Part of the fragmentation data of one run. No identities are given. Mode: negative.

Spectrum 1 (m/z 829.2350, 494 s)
         idx           mz    abundance
           1      78.9564            3
           2      96.9715           11
           3     168.0416            7
           4     242.0781            5
           5     280.0352          100
           6     306.0502            3
           7     445.0975            7
           8     463.0922            8
           9     628.1667           19
          10     646.0344            3
          11     646.1451           30

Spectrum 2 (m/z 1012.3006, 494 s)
         idx           mz    abundance
           1      78.9564            6
           2      96.9660            6
           3     280.0329          100
           4     463.0740            6
           5     463.0952           12
           6     628.1350            9
           7     628.1596           19
           8     646.1630           54
           9     811.2211           41
          10     829.2455           66
          11     830.2291            6
          12     830.2736            6
          13     994.2802            6

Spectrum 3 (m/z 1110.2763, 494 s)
         idx           mz    abundance
           1     176.9358            6
           2     194.9412           18
           3     280.0282           31
           4     280.0446           24
           5     378.0057           12
           6     463.0952           12
           7     561.0704           12
           8     586.9776            6
           9     628.1420           18
          10     628.1561           12
          11     646.1594           31
          12     646.1808            6
          13     726.1168           12
          14     727.1167            6
          15     744.1175           12
          16     811.1931           12
          17     829.2051           55
          18     829.2455           32
          19     909.1779           24
          20     909.2372           18
          21     927.2223           93
          22     928.2324           12
          23     994.2934           12
          24    1012.2339           24
          25    1012.2920          100
          26    1013.2847           12
          27    1013.3205           12
          28    1110.2805           81

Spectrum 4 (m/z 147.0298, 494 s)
         idx           mz    abundance
           1      85.0308          100

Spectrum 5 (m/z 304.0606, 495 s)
         idx           mz    abundance
           1      42.0015           50
           2      82.0297           50
           3      87.0523           50
           4     100.0100          100
           5     128.0357           50
           6     145.0983           50
           7     160.0035           50

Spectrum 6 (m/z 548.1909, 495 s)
         idx           mz    abundance
           1      78.9601           13
           2      96.9660           13
           3      97.0435           13
           4     100.0044           13
           5     106.0019           13
           6     114.0059           13
           7     120.0153           13
           8     122.9859           25
           9     128.0341          100
          10     134.0446           13
          11     141.0294           13
          12     143.0474           42
          13     146.0425           19
          14     158.9264           19
          15     160.0017           25
          16     168.0434           71
          17     169.0650           25
          18     175.0178           25
          19     179.0429           31
          20     185.0373           31
          21     197.0559           19
          22     210.0876           31
          23     254.0747           31
          24     272.0929           42
          25     280.0352           19
          26     286.0396           19
          27     304.0525           78
          28     306.0772           37

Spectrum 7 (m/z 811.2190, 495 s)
         idx           mz    abundance
           1     160.0070            6
           2     168.0434            6
           3     202.9537           17
           4     248.0080            6
           5     254.0747            6
           6     282.9136            6
           7     304.0476            6
           8     306.0674            6
           9     386.0056            6
          10     445.0678            6
          11     445.0945           23
          12     569.0767            6
          13     628.1313          100
          14     629.1354            6
          15     811.2250           11

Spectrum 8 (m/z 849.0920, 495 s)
         idx           mz    abundance
           1     403.0096           14
           2     445.0737           14
           3     482.9584          100
           4     483.9563           14
           5     586.0451           14
           6     628.0398           14
           7     628.1490           42
           8     628.1631           14
           9     666.9910           14

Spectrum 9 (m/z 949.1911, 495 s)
         idx           mz    abundance
           1      96.9674           10
           2     482.9707           20
           3     565.0347           40
           4     565.0581           50
           5     583.0521          100
           6     748.0937           20
           7     748.1205           40
           8     748.1475           10
           9     766.0636           10
          10     766.1025           68
          11     766.1259           54
          12     767.0945           10
          13     767.1335           10
          14     767.2386           10
          15     857.3464           10
          16     887.7527           10
          17     931.1498           10
          18     949.1805           40

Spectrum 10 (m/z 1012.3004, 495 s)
         idx           mz    abundance
           1      78.9601            3
           2      96.9701            7
           3     280.0446           48
           4     463.0952            7
           5     628.1349           27
           6     628.1631           13
           7     646.1629           45
           8     665.2068            3
           9     749.2163            3
          10     766.0908            3
          11     767.2424            3
          12     811.2050           61
          13     812.2098            3
          14     829.2211          100
          15     829.8241            3
          16     830.2087           10
          17     830.2614           10
          18     850.2804            3
          19     952.2999            7
          20     994.2756            3
          21    1012.3052           82

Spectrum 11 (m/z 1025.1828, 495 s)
         idx           mz    abundance
           1     176.9321           11
           2     194.9471           27
           3     280.0329           16
           4     378.0002            5
           5     378.0165            5
           6     463.0982            5
           7     475.9741            5
           8     543.0448            5
           9     561.0770           11
          10     628.1279            5
          11     628.1490            5
          12     646.1700           11
          13     647.1526            5
          14     659.0601           11
          15     726.1394           11
          16     744.0790            5
          17     744.1365           71
          18     745.1219            5
          19     824.0903           11
          20     829.2090           22
          21     829.2333           33
          22     829.2656           16
          23     842.1218           27
          24     842.1381           16
          25     927.2007          100
          26     928.1894           11
          27    1012.2829           11
          28    1025.1677           16

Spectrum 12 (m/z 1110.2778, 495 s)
         idx           mz    abundance
           1     176.9283            4
           2     194.9412            7
           3     194.9491            4
           4     280.0282            4
           5     378.0029            4
           6     561.0670            4
           7     628.1454            4
           8     646.1379            4
           9     646.1664           11
          10     646.1843            4
          11     646.1986            4
          12     726.1167           11
          13     744.1212           18
          14     811.1970            7
          15     829.2333           22
          16     830.2047            4
          17     830.2451            4
          18     909.1948           18
          19     909.2244            7
          20     909.2498            4
          21     910.2076            4
          22     927.2094           48
          23     927.2820            4
          24    1012.2829          100
          25    1013.2622            7
          26    1013.3025            7
          27    1092.2673            7
          28    1110.2850           86

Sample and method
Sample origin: Homo sapiens
MS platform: ABI Sciex 6600 TripleTOF
Study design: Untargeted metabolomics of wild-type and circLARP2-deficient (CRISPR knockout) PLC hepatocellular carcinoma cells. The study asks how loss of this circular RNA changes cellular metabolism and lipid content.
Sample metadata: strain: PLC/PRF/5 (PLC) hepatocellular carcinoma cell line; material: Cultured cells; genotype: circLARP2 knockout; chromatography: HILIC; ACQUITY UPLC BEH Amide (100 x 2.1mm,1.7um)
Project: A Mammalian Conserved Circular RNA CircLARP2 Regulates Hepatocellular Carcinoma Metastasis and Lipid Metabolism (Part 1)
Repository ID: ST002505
